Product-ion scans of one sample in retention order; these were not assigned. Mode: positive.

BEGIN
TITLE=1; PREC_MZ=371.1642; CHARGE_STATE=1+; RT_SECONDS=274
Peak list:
110.955: 10.1
129.061: 59.2
147.127: 46.5
221.270: 14.2
228.095: 16.4
241.191: 57.2
259.192: 100.0
265.208: 15.1
268.333: 51.8
310.301: 62.5
311.192: 9.5
311.808: 14.2
317.219: 9.4
339.362: 8.8
352.390: 69.9
353.395: 38.2
355.117: 16.7
356.165: 9.1
END

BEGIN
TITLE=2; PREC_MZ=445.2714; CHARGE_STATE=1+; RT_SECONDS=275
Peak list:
232.989: 4.2
239.133: 8.5
363.031: 8.7
385.347: 6.5
387.148: 12.4
404.316: 4.9
421.825: 4.8
426.520: 4.0
427.436: 26.5
428.328: 15.7
429.164: 100.0
END

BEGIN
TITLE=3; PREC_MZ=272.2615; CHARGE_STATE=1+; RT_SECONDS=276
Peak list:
62.055: 35.9
70.935: 9.8
95.120: 25.4
104.142: 97.1
111.093: 38.1
125.003: 65.3
183.093: 30.8
197.132: 30.1
198.060: 38.5
240.177: 100.0
255.243: 52.3
END

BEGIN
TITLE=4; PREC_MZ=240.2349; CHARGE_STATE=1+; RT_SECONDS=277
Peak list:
66.970: 24.5
88.114: 5.2
95.078: 6.2
154.044: 25.2
179.212: 6.3
181.211: 78.9
183.166: 17.4
204.069: 5.9
206.206: 52.7
207.242: 33.6
222.199: 100.0
END

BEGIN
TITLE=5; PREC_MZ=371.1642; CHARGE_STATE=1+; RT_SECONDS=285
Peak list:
121.083: 6.7
129.067: 52.1
150.973: 6.8
209.257: 8.7
228.271: 13.2
240.870: 25.1
259.130: 100.0
271.299: 9.8
284.224: 13.1
289.006: 10.5
310.352: 15.0
311.386: 26.4
327.113: 7.6
339.249: 15.8
351.178: 13.5
353.376: 47.4
354.261: 18.6
355.226: 13.5
END

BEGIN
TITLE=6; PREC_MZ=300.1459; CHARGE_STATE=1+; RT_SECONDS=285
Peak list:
93.053: 0.5
97.985: 0.5
151.182: 0.6
170.215: 0.6
183.787: 0.6
185.804: 0.6
223.941: 0.7
225.012: 0.6
268.266: 1.6
282.279: 0.7
289.698: 0.6
300.146: 100.0
END

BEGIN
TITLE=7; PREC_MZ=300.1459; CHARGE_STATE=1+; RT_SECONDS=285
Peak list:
81.112: 12.1
90.080: 14.5
137.117: 7.4
141.184: 4.7
208.789: 7.3
228.178: 12.6
232.048: 13.9
238.267: 66.2
242.175: 21.7
255.252: 10.9
257.170: 18.3
269.175: 4.3
282.352: 100.0
283.294: 74.8
END

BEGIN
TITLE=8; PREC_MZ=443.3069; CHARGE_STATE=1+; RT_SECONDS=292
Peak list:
117.081: 100.0
309.225: 10.8
317.229: 22.3
342.183: 15.5
347.230: 8.9
351.202: 8.3
358.313: 7.9
361.136: 16.2
364.308: 8.5
369.339: 8.4
385.331: 54.6
397.416: 14.8
399.229: 8.6
411.373: 10.1
419.968: 8.5
425.199: 25.9
426.116: 8.0
434.268: 7.9
END

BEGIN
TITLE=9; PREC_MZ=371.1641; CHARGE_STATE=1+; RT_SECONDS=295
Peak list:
85.112: 9.8
110.900: 44.4
129.064: 69.9
147.061: 48.8
180.044: 8.8
209.210: 16.7
241.210: 60.8
259.119: 100.0
268.301: 30.4
310.179: 83.2
311.246: 95.9
312.348: 19.2
339.137: 14.7
352.206: 21.9
353.249: 61.2
354.295: 12.5
355.021: 13.6
362.353: 10.9
END

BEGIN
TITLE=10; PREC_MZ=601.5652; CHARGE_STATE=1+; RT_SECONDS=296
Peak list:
229.161: 6.7
301.177: 100.0
321.353: 4.7
339.341: 4.6
371.182: 10.6
372.271: 5.7
516.324: 10.3
519.146: 8.5
543.304: 7.5
544.200: 5.8
557.283: 9.9
561.802: 4.1
573.070: 4.7
583.522: 25.1
584.476: 27.9
END

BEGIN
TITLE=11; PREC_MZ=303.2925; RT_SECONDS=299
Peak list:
240.233: 16.7
241.237: 29.2
242.240: 100.0
303.291: 48.2
END

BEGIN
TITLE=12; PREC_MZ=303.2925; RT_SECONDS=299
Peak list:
240.284: 28.0
241.269: 95.9
242.258: 100.0
END

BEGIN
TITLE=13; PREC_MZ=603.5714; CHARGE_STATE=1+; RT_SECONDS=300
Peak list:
221.073: 13.0
265.220: 15.7
274.245: 9.2
301.262: 8.4
317.754: 10.3
365.926: 9.1
425.474: 24.2
487.372: 7.5
494.541: 14.6
503.451: 14.0
515.456: 8.2
522.360: 10.8
523.833: 13.1
525.088: 100.0
561.121: 9.5
585.679: 9.3
587.341: 7.4
592.245: 8.9
END

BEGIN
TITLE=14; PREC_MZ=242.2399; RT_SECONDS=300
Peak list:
241.194: 0.8
241.236: 100.0
242.088: 1.1
242.122: 12.0
242.239: 34.2
END

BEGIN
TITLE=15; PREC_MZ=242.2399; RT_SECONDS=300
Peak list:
99.111: 11.2
110.149: 24.4
127.134: 15.0
142.127: 41.6
209.260: 11.9
219.044: 10.5
224.161: 100.0
225.156: 63.1
END

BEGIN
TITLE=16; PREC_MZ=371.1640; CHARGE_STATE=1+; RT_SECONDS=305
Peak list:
85.107: 11.1
129.107: 41.8
147.053: 21.7
223.216: 6.6
227.120: 19.2
228.229: 9.1
241.127: 26.3
259.189: 33.3
289.159: 11.9
296.241: 6.0
309.082: 5.8
311.232: 100.0
312.269: 23.0
328.173: 6.7
329.206: 6.4
353.360: 27.7
354.352: 12.6
355.320: 15.4
END

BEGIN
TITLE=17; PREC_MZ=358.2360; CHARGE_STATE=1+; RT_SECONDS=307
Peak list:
100.051: 0.8
123.988: 0.7
150.965: 0.7
156.197: 0.6
157.192: 0.7
171.174: 0.7
205.220: 0.7
231.101: 1.2
340.835: 0.7
345.041: 0.7
358.236: 100.0
END

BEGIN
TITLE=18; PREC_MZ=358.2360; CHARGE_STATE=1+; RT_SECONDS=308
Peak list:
90.088: 9.4
128.142: 11.7
134.084: 7.9
196.154: 12.5
206.169: 14.6
228.010: 7.8
263.246: 12.5
277.052: 7.8
297.325: 49.4
298.810: 9.6
299.786: 28.4
316.160: 5.6
326.282: 16.2
333.263: 6.2
340.387: 100.0
341.392: 9.7
348.866: 11.9
END

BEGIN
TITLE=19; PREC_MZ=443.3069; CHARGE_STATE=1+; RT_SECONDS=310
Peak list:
117.135: 72.9
181.083: 5.5
187.086: 9.1
191.055: 9.8
219.217: 6.5
266.277: 5.9
288.047: 8.4
316.187: 7.6
317.178: 8.6
341.675: 8.0
358.221: 22.4
360.718: 6.0
382.310: 6.2
384.057: 11.2
385.210: 100.0
407.340: 14.1
425.152: 19.4
426.324: 38.4
END

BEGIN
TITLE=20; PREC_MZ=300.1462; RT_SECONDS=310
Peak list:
90.055: 3.8
117.116: 0.7
121.912: 0.6
185.825: 0.7
200.054: 0.6
211.208: 0.7
211.960: 0.8
212.844: 0.8
266.185: 0.7
282.245: 2.0
290.847: 0.7
300.146: 100.0
END

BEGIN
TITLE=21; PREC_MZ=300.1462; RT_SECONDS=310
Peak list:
90.101: 27.1
190.188: 4.2
199.093: 5.9
269.277: 4.6
273.300: 5.9
281.229: 5.9
282.225: 100.0
283.185: 18.5
END

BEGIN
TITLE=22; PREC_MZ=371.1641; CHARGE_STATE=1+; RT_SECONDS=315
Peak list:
111.124: 14.0
128.967: 61.8
133.115: 12.8
146.936: 59.4
214.273: 9.7
227.089: 12.8
228.165: 17.7
235.156: 9.9
241.053: 27.6
258.072: 21.1
259.237: 78.7
310.338: 100.0
311.358: 90.6
312.313: 22.9
329.384: 17.3
335.346: 16.1
353.421: 71.6
354.432: 26.0
END

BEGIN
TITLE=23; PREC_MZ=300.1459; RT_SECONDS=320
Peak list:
234.827: 0.6
268.263: 1.4
300.146: 100.0
END

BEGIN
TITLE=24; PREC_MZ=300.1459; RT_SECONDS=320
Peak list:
93.059: 24.2
106.053: 16.4
156.179: 44.1
169.200: 31.0
211.099: 11.8
211.924: 9.1
227.093: 49.9
240.258: 10.5
254.102: 20.7
264.281: 10.5
281.264: 90.7
283.207: 100.0
290.271: 19.7
END

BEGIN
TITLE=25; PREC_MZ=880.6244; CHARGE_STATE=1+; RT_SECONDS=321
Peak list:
308.933: 4.1
723.434: 14.4
775.669: 5.0
795.396: 5.0
798.666: 7.1
821.200: 4.2
862.644: 17.6
863.607: 100.0
END

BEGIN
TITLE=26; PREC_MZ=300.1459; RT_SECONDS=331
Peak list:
117.052: 0.7
131.086: 0.6
240.233: 1.2
259.004: 0.7
266.988: 0.6
268.266: 1.1
300.146: 100.0
END

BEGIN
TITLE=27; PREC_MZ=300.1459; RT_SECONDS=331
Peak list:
107.132: 6.2
117.148: 4.8
126.998: 5.4
133.168: 7.3
191.189: 5.1
225.189: 8.1
238.236: 73.0
239.195: 16.4
240.265: 100.0
243.237: 8.2
254.267: 10.9
268.290: 67.4
269.254: 26.3
271.115: 18.5
283.232: 79.9
END

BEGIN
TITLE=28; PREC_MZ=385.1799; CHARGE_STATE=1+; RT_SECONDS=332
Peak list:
151.193: 12.0
193.179: 17.2
219.257: 9.8
239.289: 11.5
267.188: 16.6
275.344: 10.8
293.196: 10.9
302.954: 19.0
311.343: 9.4
313.324: 13.6
321.286: 10.9
325.242: 10.2
327.358: 10.7
335.308: 8.4
349.352: 27.9
366.429: 27.5
367.384: 100.0
368.252: 25.2
END

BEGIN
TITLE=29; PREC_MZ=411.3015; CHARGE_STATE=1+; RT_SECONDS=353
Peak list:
117.105: 100.0
179.077: 4.3
351.343: 4.4
352.111: 4.7
353.148: 38.5
354.023: 5.3
369.243: 6.5
393.364: 16.3
394.305: 15.5
END

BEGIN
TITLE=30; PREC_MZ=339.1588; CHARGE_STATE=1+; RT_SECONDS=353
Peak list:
142.939: 80.3
339.158: 100.0
END

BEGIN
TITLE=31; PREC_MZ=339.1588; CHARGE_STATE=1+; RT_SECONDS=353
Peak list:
84.071: 30.1
137.050: 7.3
143.039: 42.2
169.150: 21.9
197.187: 8.6
197.974: 5.5
209.195: 12.4
213.189: 5.5
215.238: 6.2
231.201: 5.3
247.293: 46.0
265.221: 93.0
279.044: 13.8
295.132: 7.0
297.744: 22.4
304.341: 11.2
321.363: 100.0
323.089: 10.2
END

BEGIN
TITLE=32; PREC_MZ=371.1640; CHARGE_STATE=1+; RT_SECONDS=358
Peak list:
111.051: 19.8
124.988: 11.8
129.037: 44.7
133.061: 14.0
147.029: 53.8
165.075: 11.5
177.138: 24.6
227.046: 14.7
228.209: 61.1
241.175: 11.9
253.153: 11.6
259.128: 100.0
268.280: 46.1
311.372: 40.5
313.319: 34.9
353.331: 44.4
354.258: 79.8
355.183: 19.8
END

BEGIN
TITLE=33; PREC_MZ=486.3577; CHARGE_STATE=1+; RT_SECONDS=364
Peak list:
360.208: 7.2
399.228: 79.7
468.478: 25.7
469.354: 100.0
END

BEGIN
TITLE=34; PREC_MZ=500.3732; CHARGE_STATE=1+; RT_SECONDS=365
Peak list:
102.128: 100.0
359.259: 10.5
385.182: 4.5
END

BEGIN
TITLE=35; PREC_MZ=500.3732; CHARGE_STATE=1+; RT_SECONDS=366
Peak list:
269.297: 4.1
359.322: 100.0
397.424: 5.1
399.333: 10.9
415.197: 4.1
482.456: 16.4
483.505: 6.9
END

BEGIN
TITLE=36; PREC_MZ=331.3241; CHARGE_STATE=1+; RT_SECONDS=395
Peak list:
268.265: 11.0
269.268: 28.9
270.271: 100.0
END

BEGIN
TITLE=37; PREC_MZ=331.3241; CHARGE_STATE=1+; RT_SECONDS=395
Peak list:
268.292: 16.5
269.280: 100.0
270.279: 27.4
END

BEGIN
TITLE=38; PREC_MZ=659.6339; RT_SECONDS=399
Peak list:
263.962: 13.3
269.201: 16.3
275.227: 20.8
330.310: 60.1
331.367: 21.6
460.322: 18.4
507.995: 21.2
544.337: 18.5
550.187: 18.9
569.306: 25.9
576.343: 40.6
577.209: 70.4
601.262: 100.0
617.314: 42.0
623.369: 24.8
624.697: 32.2
641.284: 46.2
642.567: 92.4
END

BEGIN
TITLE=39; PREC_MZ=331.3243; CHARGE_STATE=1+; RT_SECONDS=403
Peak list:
268.264: 13.9
269.268: 31.7
270.271: 100.0
END

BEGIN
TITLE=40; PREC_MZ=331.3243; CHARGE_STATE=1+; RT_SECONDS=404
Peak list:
268.316: 19.6
269.303: 100.0
270.299: 75.6
END

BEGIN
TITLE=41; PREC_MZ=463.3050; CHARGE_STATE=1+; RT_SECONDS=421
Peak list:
264.885: 15.7
333.221: 11.9
337.193: 11.7
377.423: 11.2
380.931: 14.3
383.334: 100.0
389.346: 13.0
401.269: 22.2
402.289: 14.9
403.418: 41.9
405.318: 22.4
417.266: 10.5
419.745: 11.4
435.064: 13.8
444.263: 47.7
445.793: 86.0
446.410: 26.0
454.508: 46.5
END

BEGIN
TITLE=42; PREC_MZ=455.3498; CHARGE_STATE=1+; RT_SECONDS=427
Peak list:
227.272: 16.7
266.307: 13.0
282.823: 19.7
291.288: 14.6
307.250: 22.4
315.339: 100.0
335.746: 28.1
337.275: 18.2
370.062: 16.4
371.260: 20.5
378.466: 18.6
381.400: 14.6
394.313: 30.9
395.322: 32.7
399.377: 17.9
437.455: 62.5
438.448: 54.8
445.736: 12.7
END

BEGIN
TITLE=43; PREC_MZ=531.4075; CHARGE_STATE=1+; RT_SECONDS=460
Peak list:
104.107: 4.0
184.074: 100.0
185.078: 37.2
186.078: 27.2
END

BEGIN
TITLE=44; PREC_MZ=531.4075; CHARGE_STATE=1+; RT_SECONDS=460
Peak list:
184.020: 100.0
185.011: 35.1
186.031: 15.0
512.412: 59.2
513.418: 53.2
END

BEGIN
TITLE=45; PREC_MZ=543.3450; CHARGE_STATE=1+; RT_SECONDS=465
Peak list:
215.208: 60.8
216.212: 13.2
283.271: 100.0
329.309: 15.1
349.278: 17.0
393.272: 5.5
428.229: 7.0
436.901: 64.4
461.127: 6.2
462.401: 9.1
467.511: 7.8
485.247: 16.0
499.461: 8.5
501.503: 9.8
513.710: 9.1
525.735: 27.5
526.591: 37.5
534.901: 65.0
END

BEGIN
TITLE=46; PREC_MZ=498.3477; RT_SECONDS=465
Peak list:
104.137: 7.7
184.080: 23.1
185.100: 10.1
186.058: 6.4
480.431: 100.0
END

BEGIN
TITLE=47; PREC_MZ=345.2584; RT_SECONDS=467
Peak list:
156.109: 100.0
172.064: 48.5
285.219: 56.6
END

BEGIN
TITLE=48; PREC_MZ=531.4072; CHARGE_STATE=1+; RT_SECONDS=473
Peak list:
104.108: 42.7
105.111: 11.0
184.074: 100.0
185.078: 27.2
186.079: 5.9
512.395: 9.8
531.408: 7.1
END

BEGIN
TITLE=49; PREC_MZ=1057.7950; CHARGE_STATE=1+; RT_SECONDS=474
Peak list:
104.107: 52.4
184.074: 69.9
511.391: 13.9
529.402: 100.0
END

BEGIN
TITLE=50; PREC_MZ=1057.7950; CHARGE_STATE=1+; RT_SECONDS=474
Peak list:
511.449: 16.5
528.729: 7.2
529.672: 100.0
543.426: 6.8
632.546: 20.6
END

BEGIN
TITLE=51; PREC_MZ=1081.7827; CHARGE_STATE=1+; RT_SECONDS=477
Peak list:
104.107: 100.0
105.111: 16.1
146.982: 6.3
492.310: 66.0
493.313: 76.2
494.316: 45.6
551.384: 21.7
552.387: 37.0
553.389: 22.4
END

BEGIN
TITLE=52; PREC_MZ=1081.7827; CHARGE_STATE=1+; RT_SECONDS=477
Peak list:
492.349: 21.0
493.347: 24.3
494.331: 8.3
544.553: 4.5
545.493: 4.5
551.451: 80.9
552.441: 100.0
553.422: 58.3
634.564: 7.2
END

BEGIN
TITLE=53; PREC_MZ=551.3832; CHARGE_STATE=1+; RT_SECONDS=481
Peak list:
104.107: 51.8
146.982: 6.9
346.334: 4.0
492.309: 100.0
551.382: 11.3
END

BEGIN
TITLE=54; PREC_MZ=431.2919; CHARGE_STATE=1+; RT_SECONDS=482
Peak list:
116.869: 21.9
129.083: 15.4
150.117: 36.4
197.250: 30.5
210.974: 26.3
240.098: 11.0
296.251: 23.5
319.256: 15.4
320.894: 54.0
343.018: 54.0
358.350: 93.8
363.236: 10.7
365.334: 16.1
371.132: 32.4
373.294: 48.6
412.810: 17.9
413.477: 100.0
422.265: 31.1
END

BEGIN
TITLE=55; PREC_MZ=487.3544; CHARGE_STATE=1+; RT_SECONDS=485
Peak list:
238.218: 12.8
316.344: 5.8
346.334: 12.0
347.338: 100.0
END

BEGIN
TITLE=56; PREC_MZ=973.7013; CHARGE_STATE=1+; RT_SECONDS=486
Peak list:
346.370: 15.3
469.340: 24.0
486.503: 7.0
487.351: 100.0
912.501: 6.7
END

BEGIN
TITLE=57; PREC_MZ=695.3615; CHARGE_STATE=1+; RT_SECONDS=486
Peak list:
219.022: 13.3
506.171: 25.6
507.799: 16.8
513.614: 13.6
531.539: 32.5
551.654: 24.3
605.901: 14.5
609.015: 40.6
613.480: 100.0
621.647: 15.6
634.444: 34.7
635.377: 31.0
649.545: 25.6
667.604: 14.2
673.163: 19.6
676.470: 54.3
677.554: 29.2
678.529: 42.2
END

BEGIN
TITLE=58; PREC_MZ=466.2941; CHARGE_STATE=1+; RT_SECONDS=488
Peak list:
121.011: 5.0
194.997: 4.7
346.370: 66.7
368.296: 19.3
386.429: 5.5
447.497: 4.5
448.313: 100.0
449.355: 24.1
END

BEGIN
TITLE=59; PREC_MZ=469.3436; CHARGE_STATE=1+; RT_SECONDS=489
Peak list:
90.945: 3.6
109.128: 4.2
141.070: 4.7
155.011: 81.0
219.272: 3.7
239.048: 12.0
254.287: 8.9
272.298: 39.2
278.332: 4.8
290.026: 4.5
315.340: 41.3
346.334: 10.0
370.113: 4.3
394.791: 4.2
408.386: 13.7
413.057: 27.6
467.300: 4.2
469.342: 100.0
END

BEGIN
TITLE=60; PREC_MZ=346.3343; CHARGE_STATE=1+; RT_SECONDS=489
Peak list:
79.011: 16.3
81.108: 37.6
93.072: 19.6
95.108: 32.3
96.132: 19.1
98.121: 14.5
111.142: 17.3
121.060: 43.3
135.135: 30.2
149.170: 26.2
158.205: 18.3
173.158: 14.5
187.193: 17.3
254.291: 64.8
270.326: 16.3
272.275: 100.0
286.346: 19.6
328.320: 99.2
END

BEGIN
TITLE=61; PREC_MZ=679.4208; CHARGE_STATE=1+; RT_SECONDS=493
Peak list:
292.210: 4.3
301.175: 5.0
401.221: 14.2
574.013: 4.9
618.388: 8.2
621.363: 5.6
661.440: 65.2
662.451: 100.0
END

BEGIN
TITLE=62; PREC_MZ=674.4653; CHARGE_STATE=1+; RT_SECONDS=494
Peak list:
366.272: 7.9
437.703: 7.7
489.253: 9.3
527.450: 11.9
531.388: 21.3
543.620: 8.8
545.297: 100.0
583.511: 19.3
589.293: 10.5
600.619: 39.2
601.438: 60.4
614.038: 5.9
615.725: 8.7
616.556: 7.4
617.289: 6.4
639.474: 32.0
656.505: 22.0
657.448: 68.4
END

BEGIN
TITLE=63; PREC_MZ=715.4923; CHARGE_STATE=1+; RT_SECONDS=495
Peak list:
285.091: 28.6
382.996: 36.0
425.301: 31.5
445.109: 31.3
459.249: 100.0
527.372: 86.4
612.305: 73.7
632.937: 43.1
633.595: 43.8
639.563: 57.5
642.204: 52.1
654.496: 32.6
655.285: 39.4
657.057: 84.1
659.390: 42.4
685.074: 28.3
697.663: 27.2
698.752: 66.8
END

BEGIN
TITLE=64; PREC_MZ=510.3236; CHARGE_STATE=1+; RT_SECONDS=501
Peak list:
409.157: 100.0
448.310: 29.6
449.299: 9.3
466.294: 24.6
467.383: 10.0
491.235: 5.2
492.365: 11.3
493.323: 4.3
END

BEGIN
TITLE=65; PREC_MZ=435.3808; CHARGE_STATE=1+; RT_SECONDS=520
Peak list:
171.156: 14.0
179.087: 16.6
195.239: 5.7
250.098: 6.9
289.145: 5.9
301.047: 8.7
318.208: 8.5
321.045: 17.0
329.294: 12.0
330.896: 12.9
353.158: 7.4
363.330: 15.7
375.092: 22.1
375.817: 6.2
377.279: 23.6
379.315: 6.6
399.337: 14.1
417.421: 100.0
END

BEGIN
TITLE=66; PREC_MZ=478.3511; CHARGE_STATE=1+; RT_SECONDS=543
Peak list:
186.123: 13.7
219.926: 23.0
301.215: 12.6
302.321: 31.2
330.236: 12.3
355.137: 9.3
377.300: 53.9
391.482: 15.5
402.271: 10.8
404.680: 17.7
410.359: 10.5
415.474: 9.8
418.223: 56.0
420.225: 22.7
421.049: 27.5
436.306: 18.9
460.451: 100.0
461.366: 49.3
END

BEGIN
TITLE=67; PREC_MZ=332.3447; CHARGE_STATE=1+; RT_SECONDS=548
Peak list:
236.158: 5.4
259.222: 4.9
261.192: 6.8
313.366: 100.0
END

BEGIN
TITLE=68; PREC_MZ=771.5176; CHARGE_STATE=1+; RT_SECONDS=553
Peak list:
219.182: 15.0
334.391: 13.2
493.596: 13.5
494.431: 16.1
528.437: 31.2
664.898: 18.0
686.208: 20.7
687.487: 27.6
689.356: 100.0
703.176: 23.0
711.157: 45.8
712.179: 21.8
713.494: 14.8
727.037: 41.2
728.119: 17.1
745.171: 18.2
752.721: 31.1
753.687: 54.9
END

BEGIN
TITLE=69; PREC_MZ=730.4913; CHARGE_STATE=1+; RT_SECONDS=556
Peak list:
379.260: 11.1
489.019: 15.6
527.364: 26.1
543.976: 5.4
545.200: 57.5
583.343: 40.6
599.539: 11.5
600.632: 40.2
601.261: 100.0
639.314: 11.0
656.698: 14.2
657.378: 4.1
695.537: 9.0
713.348: 22.2
END

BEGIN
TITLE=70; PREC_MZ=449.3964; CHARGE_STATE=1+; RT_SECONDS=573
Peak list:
133.038: 8.1
239.285: 19.5
287.250: 7.8
305.122: 12.2
307.022: 20.1
331.180: 13.9
345.100: 15.6
348.071: 21.1
365.012: 9.5
367.312: 12.1
377.456: 9.5
389.475: 37.8
414.265: 8.3
422.837: 7.7
431.433: 78.0
432.294: 12.6
432.966: 15.6
440.716: 100.0
END

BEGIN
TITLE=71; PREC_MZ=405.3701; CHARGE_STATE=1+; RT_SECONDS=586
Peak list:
107.029: 9.6
149.182: 17.1
172.104: 13.6
177.176: 20.3
257.224: 32.7
271.269: 26.4
287.037: 16.5
292.236: 12.9
295.334: 25.0
319.919: 9.4
323.100: 100.0
327.243: 19.3
329.355: 17.9
345.237: 18.9
361.366: 24.2
369.333: 44.4
370.259: 8.0
387.364: 71.7
END

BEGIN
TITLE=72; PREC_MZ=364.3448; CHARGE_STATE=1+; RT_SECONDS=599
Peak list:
253.277: 7.1
254.277: 21.4
270.330: 4.2
271.298: 22.9
272.286: 100.0
290.288: 72.3
345.355: 15.2
346.334: 58.4
END

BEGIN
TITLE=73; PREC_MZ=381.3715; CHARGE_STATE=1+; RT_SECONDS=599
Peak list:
121.023: 86.1
138.149: 72.2
235.044: 85.7
235.743: 83.5
262.880: 69.7
279.855: 73.0
287.143: 84.3
302.122: 72.3
316.372: 100.0
322.701: 81.2
327.794: 73.3
328.003: 78.6
342.224: 93.1
343.194: 79.7
374.712: 73.3
END

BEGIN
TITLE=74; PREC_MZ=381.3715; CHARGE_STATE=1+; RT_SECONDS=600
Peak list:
309.304: 4.5
321.225: 4.1
322.854: 6.5
346.398: 33.8
363.383: 29.2
364.430: 100.0
END

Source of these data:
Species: Homo sapiens
Mass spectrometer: LTQ Orbitrap Velos
Study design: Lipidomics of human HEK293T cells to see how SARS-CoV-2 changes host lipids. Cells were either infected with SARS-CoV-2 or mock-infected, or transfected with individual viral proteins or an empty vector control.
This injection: time: 48 h; strain: HEK293T; material: cells; treatment: viral protein orf6 plasmid
Data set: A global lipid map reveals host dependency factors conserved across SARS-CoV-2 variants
